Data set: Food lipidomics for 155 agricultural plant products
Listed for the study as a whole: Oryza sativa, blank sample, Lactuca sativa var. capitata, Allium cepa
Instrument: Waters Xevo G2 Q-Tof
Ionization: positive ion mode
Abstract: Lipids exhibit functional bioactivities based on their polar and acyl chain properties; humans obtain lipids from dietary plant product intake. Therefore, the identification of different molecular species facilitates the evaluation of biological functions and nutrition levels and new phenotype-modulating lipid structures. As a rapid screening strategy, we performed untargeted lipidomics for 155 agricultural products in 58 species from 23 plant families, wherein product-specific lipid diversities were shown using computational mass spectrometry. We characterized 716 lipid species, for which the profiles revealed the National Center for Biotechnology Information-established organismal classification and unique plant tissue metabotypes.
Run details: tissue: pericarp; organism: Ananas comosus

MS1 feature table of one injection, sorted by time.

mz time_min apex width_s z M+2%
697.4716 6.81 4.8e2 5 - -
129.1046 6.81 4.8e2 4 - -
665.3741 6.81 1.2e3 3 - -
667.3710 6.81 6.5e2 5 - -
691.5037 6.81 5.9e2 4 - -
1008.8179 6.81 5.9e2 3 - -
716.6663 6.82 8.6e2 5 - -
170.1336 6.82 8.4e2 5 - -
667.3964 6.83 3.8e2 4 - -
860.6605 6.83 3.8e2 7 - -
698.5991 6.84 1.5e3 4 - -
714.5920 6.84 9.6e2 4 - -
183.1549 6.84 4.4e2 3 - -
684.5863 6.85 1.1e3 6 1 -
873.5706 6.85 8.6e2 7 - -
984.7485 6.85 5.5e2 6 - -
726.6006 6.85 4.8e2 4 - -
635.5973 6.85 3.7e2 4 - -
598.5799 6.86 7.4e2 4 - -
691.5129 6.86 5.4e2 10 - -
665.5904 6.86 4.1e2 3 - -
684.5711 6.87 1.3e3 3 - -
740.6168 6.87 1.0e3 6 - -
702.6786 6.87 7.7e2 4 - -
961.7353 6.87 4.9e2 3 - -
688.6586 6.87 4.0e2 4 - -
727.6297 6.87 3.7e2 3 - -
906.2594 6.88 1.5e3 3 1 58
1034.8166 6.88 1.1e3 5 1 -
714.4990 6.88 5.2e2 7 - -
575.4983 6.88 3.9e2 8 - -
1039.7690 6.88 4.7e2 5 1 -
908.2413 6.88 3.8e2 4 - -
692.5168 6.89 9.4e2 4 - -
962.2253 6.89 5.0e2 6 2 -
738.6611 6.89 4.8e2 4 - -
557.5300 6.90 9.0e2 4 - -
750.5874 6.90 5.0e2 5 - -
296.2592 6.91 1.5e3 3 - -
170.1307 6.91 9.9e2 20 - -
701.6527 6.91 4.3e2 2 - -
149.0263 6.92 1.2e3 9 - -
190.9599 6.92 8.2e2 7 - -
128.1119 6.92 5.1e2 3 - -
1116.8187 6.92 4.0e2 2 - -
575.5708 6.93 4.8e2 4 - -
690.5114 6.93 8.1e2 2 - -
624.5953 6.93 7.0e2 2 - -
716.5181 6.93 6.0e2 8 - -
713.6137 6.93 5.7e2 2 - -
149.0236 6.93 9.6e2 9 - -
718.5480 6.93 5.6e2 5 - -
624.5838 6.93 4.2e2 3 - -
719.4517 6.93 4.2e2 3 - -
886.7300 6.93 3.9e2 5 - -
693.5281 6.94 9.4e2 2 - -
167.0301 6.94 4.9e2 2 - -
1116.8563 6.94 4.4e2 1 1 -
715.5120 6.94 4.1e2 4 - -
147.9352 6.95 1.0e3 2 - -
690.4973 6.95 9.3e2 3 - -
758.5755 6.95 6.6e2 2 - -
301.2163 6.95 5.0e2 2 - -
575.5557 6.95 4.3e2 2 - -
279.1631 6.95 4.2e2 7 - -
129.1058 6.95 3.8e2 2 - -
149.9324 6.95 1.3e3 4 - -
139.1243 6.95 5.1e2 5 - -
974.8189 6.95 4.8e2 1 - -
1467.9850 6.96 9.7e2 2 - -
873.5730 6.96 8.1e2 3 - -
392.2920 6.96 6.0e2 1 - -
453.3778 6.96 5.9e2 2 - -
698.4913 6.96 4.4e2 2 - -
586.5285 6.96 9.8e2 5 - -
786.5970 6.96 5.6e2 2 - -
128.1071 6.96 4.7e2 1 - -
644.5973 6.97 5.6e2 2 - -
713.6401 6.97 5.0e2 2 - -
719.5360 6.97 4.6e2 6 - -
686.6315 6.97 4.5e2 2 - -
171.1525 6.97 6.2e2 2 - -
885.5529 6.97 5.6e2 5 - -
219.1767 6.97 4.8e2 3 - -
1060.8195 6.97 4.0e2 2 - -
940.2147 6.97 5.5e2 4 - -
826.7549 6.97 4.2e2 2 - -
603.5394 6.98 4.8e2 1 - -
688.4696 6.98 3.7e2 1 - -
149.9338 6.98 1.2e3 10 - -
1061.8356 6.98 4.9e2 1 - -
684.6431 6.99 8.4e2 2 - -
914.7533 6.99 6.0e2 2 - -
1116.8434 6.99 3.8e2 3 - -
190.9620 6.99 8.6e2 3 - -
760.5749 6.99 6.3e2 2 - -
1469.0038 6.99 5.6e2 5 - -
183.1493 6.99 4.4e2 3 - -
939.7278 7.00 4.6e2 1 - -
912.7544 7.00 4.3e2 4 - -
1066.8413 7.00 7.4e2 3 1 -
427.3734 7.00 5.0e2 5 - -
1104.8499 7.00 4.1e2 6 - -
169.1362 7.01 8.7e2 3 - -
884.7193 7.01 6.2e2 2 - -
171.1535 7.01 4.2e2 3 - -
685.6377 7.01 3.9e2 2 - -
848.2914 7.01 1.1e3 3 - -
884.7003 7.01 6.9e2 3 - -
585.5182 7.01 7.0e2 1 - -
1467.9467 7.01 4.1e2 3 - -
786.5580 7.02 4.8e2 2 - -
917.7189 7.02 4.6e2 2 - -
392.2872 7.02 4.5e2 5 - -
716.5051 7.02 7.0e2 2 - -
912.7345 7.02 5.5e2 2 - -
690.5178 7.02 4.8e2 3 - -
114.0934 7.02 4.7e2 4 - -
761.5901 7.02 4.3e2 2 - -
750.7027 7.02 4.0e2 3 - -
692.5251 7.03 1.3e3 3 - -
188.9598 7.03 8.4e2 6 - -
740.6820 7.03 4.2e2 3 - -
111.0943 7.03 9.1e2 7 - -
847.3145 7.03 5.4e2 2 - -
688.4979 7.03 4.9e2 3 - -
691.5083 7.03 4.7e2 7 - -
1066.8203 7.03 4.5e2 2 - -
128.1106 7.03 4.3e2 5 - -
1472.9540 7.03 4.1e2 3 - -
1060.8092 7.03 3.9e2 3 - -
147.9342 7.04 1.0e3 7 - -
784.5925 7.04 4.2e2 2 - -
918.1988 7.04 3.6e2 6 - -
724.6714 7.04 7.8e2 6 - -
764.6971 7.05 7.8e2 2 - -
535.4180 7.05 4.0e2 2 - -
129.1035 7.05 6.6e2 6 - -
279.1597 7.05 4.8e2 4 - -
724.7098 7.05 4.2e2 4 - -
684.6339 7.05 4.1e2 6 - -
207.1564 7.05 4.1e2 2 - -
689.4865 7.05 3.7e2 9 - -
118.0840 7.06 6.8e2 1 - -
688.4823 7.06 4.3e2 3 - -
686.6405 7.06 1.0e3 4 - -
714.6434 7.06 9.6e2 4 - -
692.5092 7.06 8.9e2 2 - -
167.0371 7.06 5.1e2 3 - -
909.7109 7.06 3.9e2 11 - -
139.1292 7.06 3.6e2 4 - -
754.6877 7.07 8.4e2 8 - -
760.5562 7.07 3.7e2 2 - -
1010.8173 7.07 1.4e3 5 - -
670.5764 7.07 9.7e2 1 - -
727.6400 7.07 5.2e2 2 - -
766.6359 7.07 4.6e2 3 1 -
782.6742 7.08 5.9e2 2 - -
687.6338 7.08 5.6e2 8 - -
190.9628 7.08 7.2e2 2 - -
873.5695 7.08 5.9e2 6 - -
698.6045 7.08 4.9e2 1 - -
1055.8573 7.08 4.5e2 5 - -
841.6727 7.09 9.3e2 4 - -
888.7679 7.09 8.3e2 6 1 -
909.6934 7.09 5.5e2 5 - -
904.5296 7.10 1.4e3 5 - -
840.6812 7.10 1.1e3 5 - -
1011.8274 7.10 1.1e3 5 - -
171.1500 7.10 6.7e2 12 - -
885.5441 7.10 4.4e2 9 - -
855.7006 7.12 1.6e3 3 - -
753.6694 7.12 9.8e2 10 - -
882.6943 7.12 9.3e2 6 - -
826.6793 7.12 9.0e2 5 1 -
928.7328 7.12 8.9e2 5 1 -
692.5227 7.12 8.4e2 11 1 -
718.5339 7.12 7.7e2 9 - -
125.1037 7.12 7.3e2 4 - -
602.5508 7.12 5.4e2 4 - -
856.6807 7.12 5.0e2 4 - -
139.1241 7.12 4.3e2 9 - -
882.6593 7.12 4.2e2 4 - -
397.3808 7.13 6.6e2 6 - -
883.7096 7.13 6.3e2 5 1 -
782.6899 7.13 6.0e2 7 - -
715.5016 7.13 4.4e2 7 - -
741.6626 7.13 3.7e2 3 - -
738.6509 7.14 1.5e3 6 - -
716.6692 7.14 1.2e3 7 - -
903.5402 7.14 1.2e3 4 - -
191.1073 7.14 8.9e2 5 - -
338.3405 7.14 6.7e2 8 - -
624.6289 7.16 1.6e3 6 1 -
690.5087 7.16 1.2e3 13 - -
715.6489 7.16 1.1e3 5 - -
738.6632 7.16 1.0e3 7 1 -
273.2591 7.16 8.7e2 6 - -
607.5997 7.16 7.8e2 5 - -
205.1240 7.16 6.5e2 6 - -
895.6735 7.16 5.7e2 8 1 -
1130.8552 7.16 4.7e2 5 - -
810.6747 7.16 4.4e2 6 - -
765.6254 7.16 3.9e2 7 - -
789.5859 7.16 3.9e2 7 - -
808.6850 7.18 1.1e3 8 - -
1007.8127 7.18 8.5e2 5 - -
918.7539 7.18 7.6e2 6 - -
1036.8349 7.20 6.9e2 7 - -
697.4770 7.20 4.9e2 8 - -
740.7083 7.20 4.6e2 6 - -
665.6541 7.20 3.7e2 7 - -
147.9275 7.22 9.2e2 8 - -
676.6615 7.22 8.2e2 5 - -
1006.8009 7.22 6.4e2 5 - -
808.6648 7.22 4.7e2 6 - -
688.6505 7.22 4.0e2 4 - -
298.2738 7.22 1.3e3 4 - -
1080.8539 7.22 5.6e2 6 - -
910.6902 7.22 4.8e2 9 - -
167.0334 7.22 4.7e2 4 - -
391.2863 7.23 1.6e3 9 - -
190.9569 7.23 1.1e3 3 - -
1469.0196 7.23 6.2e2 5 - -
692.5013 7.23 3.7e2 5 - -
279.1555 7.23 3.7e2 3 - -
559.5452 7.23 6.9e2 1 - -
873.5806 7.23 6.2e2 3 - -
778.6127 7.23 4.5e2 10 - -
651.6338 7.23 4.4e2 2 - -
576.5689 7.23 1.2e3 5 1 -
884.7277 7.23 5.4e2 6 - -
601.5561 7.23 3.9e2 2 - -
986.8033 7.23 3.7e2 2 - -
700.6663 7.24 1.3e3 3 1 37
688.4951 7.24 7.4e2 3 - -
860.5448 7.24 7.1e2 1 - -
183.1476 7.24 5.3e2 6 - -
392.2876 7.24 5.0e2 11 - -
207.1619 7.24 4.9e2 3 - -
786.5900 7.24 4.7e2 2 - -
758.5623 7.24 3.9e2 3 - -
712.5019 7.24 3.7e2 2 - -
852.7083 7.25 7.3e2 2 - -
971.5969 7.25 5.8e2 2 1 97
790.7204 7.25 4.9e2 2 - -
739.6833 7.25 3.9e2 2 - -
699.6760 7.25 1.0e3 1 - -
1471.0238 7.25 4.3e2 2 - -
883.7338 7.26 1.0e3 2 - -
737.6691 7.26 5.2e2 2 - -
841.7204 7.26 5.1e2 2 - -
128.1077 7.26 4.4e2 1 - -
703.6165 7.26 4.3e2 2 - -
736.6776 7.26 1.3e3 3 - -
692.5176 7.26 6.3e2 4 - -
738.6790 7.26 5.9e2 3 - -
170.1358 7.26 5.5e2 3 - -
909.6894 7.26 5.1e2 4 - -
114.0891 7.26 4.0e2 4 - -
878.7193 7.27 7.3e2 1 - -
125.1073 7.27 6.1e2 5 - -
716.6719 7.27 3.7e2 2 - -
862.6157 7.27 9.3e2 5 - -
1469.0279 7.27 5.2e2 3 - -
279.1621 7.27 4.2e2 6 - -
840.7071 7.27 1.2e3 2 - -
716.5127 7.27 4.7e2 2 - -
972.6176 7.27 4.1e2 3 - -
298.2700 7.28 9.5e2 2 - -
786.6038 7.28 6.3e2 4 - -
718.5371 7.29 6.8e2 6 - -
984.2535 7.29 6.5e2 2 1 -
841.7043 7.29 6.0e2 3 - -
663.6235 7.29 5.8e2 3 - -
1468.9991 7.29 5.0e2 5 - -
697.4668 7.29 4.9e2 2 - -
971.6033 7.29 3.8e2 1 - -
169.1348 7.29 1.1e3 3 - -
171.1490 7.30 7.1e2 3 - -
624.6315 7.30 4.2e2 2 - -
691.5000 7.30 4.1e2 4 - -
980.2796 7.30 1.5e3 4 - -
760.5725 7.30 5.9e2 3 - -
279.1581 7.30 5.4e2 5 - -
651.4041 7.30 5.4e2 3 - -
764.6855 7.30 4.1e2 3 - -
786.9307 7.31 5.0e2 2 - -
714.5060 7.31 7.4e2 5 - -
882.7360 7.31 6.4e2 1 - -
873.5659 7.31 5.3e2 4 - -
764.6504 7.31 5.1e2 1 - -
699.6714 7.31 4.7e2 2 - -
752.6727 7.31 5.2e2 6 - -
392.2932 7.31 4.8e2 4 - -
724.6884 7.32 1.1e3 1 - -
156.1355 7.32 4.2e2 2 - -
784.5855 7.32 3.6e2 2 - -
984.2722 7.32 4.8e2 1 - -
983.3064 7.32 3.6e2 3 - -
716.6934 7.33 3.7e2 2 - -
183.1505 7.33 7.8e2 2 - -
730.7037 7.33 6.0e2 2 - -
690.5090 7.34 8.7e2 3 - -
729.6790 7.34 6.3e2 3 - -
626.6038 7.34 4.3e2 4 - -
183.1468 7.34 4.2e2 5 - -
725.6837 7.34 4.1e2 2 - -
718.5153 7.34 4.0e2 2 - -
768.6325 7.34 6.8e2 4 - -
716.5262 7.34 6.7e2 3 - -
868.7259 7.35 7.7e2 6 - -
540.4692 7.35 5.2e2 8 - -
1012.8665 7.35 4.2e2 5 - -
768.6571 7.35 4.1e2 2 - -
872.5609 7.35 1.1e3 5 1 -
1012.8421 7.35 8.3e2 3 - -
886.7124 7.35 7.5e2 3 - -
731.7088 7.35 6.8e2 3 - -
128.1064 7.35 5.0e2 4 - -
725.6403 7.35 4.0e2 5 - -
908.7634 7.35 3.9e2 7 1 -
703.5641 7.36 5.8e2 4 - -
129.1014 7.36 5.7e2 4 - -
782.6753 7.37 1.4e3 4 - -
741.6656 7.37 1.0e3 5 - -
1012.8263 7.37 5.2e2 5 - -
726.6462 7.38 1.4e3 4 - -
783.6947 7.38 7.8e2 5 - -
910.7722 7.38 5.8e2 5 - -
714.4998 7.38 4.3e2 8 1 -
714.6717 7.39 6.6e2 2 - -
151.1232 7.39 4.7e2 12 - -
922.3018 7.39 4.5e2 7 - -
921.3324 7.39 4.1e2 6 - -
725.6244 7.41 5.5e2 7 - -
777.6536 7.41 5.4e2 5 - -
392.2873 7.41 5.2e2 4 - -
778.6486 7.41 5.0e2 4 - -
881.7315 7.41 5.0e2 3 - -
840.6316 7.41 4.4e2 5 - -
920.2749 7.41 4.0e2 4 - -
613.5579 7.42 9.4e2 5 - -
895.7197 7.44 1.3e3 5 - -
920.2997 7.44 7.4e2 4 - -
994.8075 7.44 6.7e2 3 - -
167.0339 7.44 6.0e2 8 - -
966.7900 7.45 7.9e2 5 - -
948.7819 7.45 7.8e2 7 - -
183.1511 7.45 7.3e2 4 - -
1023.8375 7.45 7.2e2 6 - -
949.7738 7.45 5.4e2 4 1 -
1039.8470 7.45 4.6e2 4 - -
919.7405 7.45 4.5e2 5 - -
913.6640 7.46 1.3e3 5 1 18
825.6331 7.46 8.1e2 5 - -
688.4942 7.46 4.3e2 7 - -
919.7636 7.46 3.6e2 6 - -
936.7719 7.46 1.3e3 3 - -
716.5168 7.46 8.3e2 3 - -
718.5122 7.46 8.1e2 3 - -
692.5081 7.46 6.9e2 7 - -
920.3202 7.46 3.7e2 2 - -
1038.8546 7.47 7.3e2 3 - -
980.7924 7.47 6.3e2 6 1 -
739.6191 7.47 4.1e2 4 - -
855.7461 7.49 5.0e2 6 - -
692.5317 7.49 3.8e2 3 - -
690.5003 7.50 5.2e2 8 - -
855.7116 7.51 9.2e2 4 - -
810.9446 7.51 9.0e2 7 - -
857.7508 7.51 4.3e2 4 - -
856.7320 7.52 6.6e2 6 1 -
810.7187 7.52 5.7e2 6 - -
199.1758 7.52 5.4e2 4 - -
746.6342 7.52 4.7e2 6 - -
760.5833 7.53 4.5e2 9 - -
846.7780 7.53 4.5e2 2 - -
781.7020 7.54 1.5e3 4 - -
750.6400 7.54 5.7e2 4 - -
856.7718 7.54 3.8e2 2 - -
884.7558 7.55 1.2e3 2 - -
768.7056 7.55 1.1e3 5 1 -
808.7389 7.55 6.6e2 4 - -
917.8017 7.55 5.8e2 3 - -
427.3749 7.55 4.0e2 6 - -
880.7362 7.55 1.2e3 5 - -
538.4477 7.55 9.9e2 8 - -
742.6453 7.55 7.3e2 1 - -
937.7255 7.55 6.8e2 6 - -
652.6397 7.55 5.5e2 1 - -
810.5998 7.55 5.2e2 3 - -
856.7128 7.55 3.9e2 2 - -
704.6275 7.56 8.2e2 4 - -
883.7595 7.56 7.6e2 2 - -
796.7229 7.56 5.5e2 3 - -
693.6773 7.56 4.4e2 3 - -
695.4534 7.56 3.7e2 2 - -
916.8024 7.56 1.0e3 3 - -
171.1462 7.56 8.1e2 3 - -
